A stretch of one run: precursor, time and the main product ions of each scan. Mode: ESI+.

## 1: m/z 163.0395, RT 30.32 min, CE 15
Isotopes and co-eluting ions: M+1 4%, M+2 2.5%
top [70-100%] at m/z 133.0311.
high [30-70%] at m/z 151.0502,134.0968,105.0364.
mid [10-30%] at m/z 139.0528,137.0960,133.0767.

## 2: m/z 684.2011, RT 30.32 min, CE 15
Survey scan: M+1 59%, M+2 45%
top [70-100%] at m/z 429.0823,341.0201,341.0115,317.2109,267.0006,207.0325.
high [30-70%] at m/z 431.0855,430.0940,430.0768,355.0688,342.0212,342.0115,221.0813,147.0662.

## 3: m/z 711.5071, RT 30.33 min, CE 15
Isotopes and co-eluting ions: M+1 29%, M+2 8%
top [70-100%] at m/z 711.5114.
mid [10-30%] at m/z 698.6489,672.6261,593.4230,555.2896,550.6924,547.5555,495.0240,471.6590,408.0154,350.2541,343.1340,153.0899,135.0793.

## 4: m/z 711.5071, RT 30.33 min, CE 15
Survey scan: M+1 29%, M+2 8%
top [70-100%] at m/z 711.5063.
high [30-70%] at m/z 701.3514,693.5762,348.3748,239.8645,175.1112,153.0933,151.0749,135.0835.
mid [10-30%] at m/z 457.3601,442.8756,332.1872,191.1023,147.1146.

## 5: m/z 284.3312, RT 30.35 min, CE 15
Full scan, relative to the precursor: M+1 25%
top [70-100%] at m/z 284.3298.
low [0-10%] at m/z 259.9137,241.0051,226.0750,203.0853,194.9909,184.1561,180.0783,179.0835,178.9663,172.0765,158.0596,134.9269,124.0717.

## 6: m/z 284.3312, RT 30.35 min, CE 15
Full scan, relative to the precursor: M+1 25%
top [70-100%] at m/z 284.3309.
low [0-10%] at m/z 268.0916,252.0570,229.0355,216.0447,213.1122,212.9194,187.0950,185.0648,172.8602,172.1224,162.8239,121.1043,96.9218.

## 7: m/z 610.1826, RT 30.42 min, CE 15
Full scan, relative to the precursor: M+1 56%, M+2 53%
top [70-100%] at m/z 355.0731,266.9996.
high [30-70%] at m/z 356.0684,355.0647,281.0528,281.0447,221.0833.
mid [10-30%] at m/z 400.9888,400.9823,357.0616,282.0569,268.0041,147.0671,73.0486.

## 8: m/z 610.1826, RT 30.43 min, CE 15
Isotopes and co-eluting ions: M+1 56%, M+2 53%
top [70-100%] at m/z 355.0693,266.9995.
high [30-70%] at m/z 356.0728,326.9668,281.0511,221.0825,147.0672.
mid [10-30%] at m/z 402.9836,356.0619,283.0528,282.0480,267.9989,267.0055,221.0898.

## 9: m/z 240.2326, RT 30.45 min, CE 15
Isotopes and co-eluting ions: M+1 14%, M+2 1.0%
top [70-100%] at m/z 240.2321,163.1699.
high [30-70%] at m/z 230.0455,225.0838,224.9953,161.8773,150.9784,120.9672,108.0766,95.9642,94.9134,76.0194.
mid [10-30%] at m/z 151.0235,128.8701.

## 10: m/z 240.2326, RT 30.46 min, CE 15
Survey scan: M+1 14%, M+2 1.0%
top [70-100%] at m/z 173.0599.
high [30-70%] at m/z 240.2294,222.1124,193.1234,183.1181.
mid [10-30%] at m/z 133.0133.

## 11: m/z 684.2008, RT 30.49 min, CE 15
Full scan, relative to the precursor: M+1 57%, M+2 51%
top [70-100%] at m/z 341.0166,221.0830.
high [30-70%] at m/z 430.0914,355.0692,342.0174.
mid [10-30%] at m/z 669.5851,573.2673,431.3802,429.0807,400.9833,390.0914,356.0713,317.2079,73.0477.

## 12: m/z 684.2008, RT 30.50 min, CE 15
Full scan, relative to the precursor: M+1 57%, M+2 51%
top [70-100%] at m/z 341.0164.
high [30-70%] at m/z 429.0849,355.0659.
mid [10-30%] at m/z 684.1949,673.1107,356.0673,343.0139,342.0211,317.2099,282.0503,267.0007,221.0838,207.0344,147.0667.

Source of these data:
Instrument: Waters SYNAPT G2-S
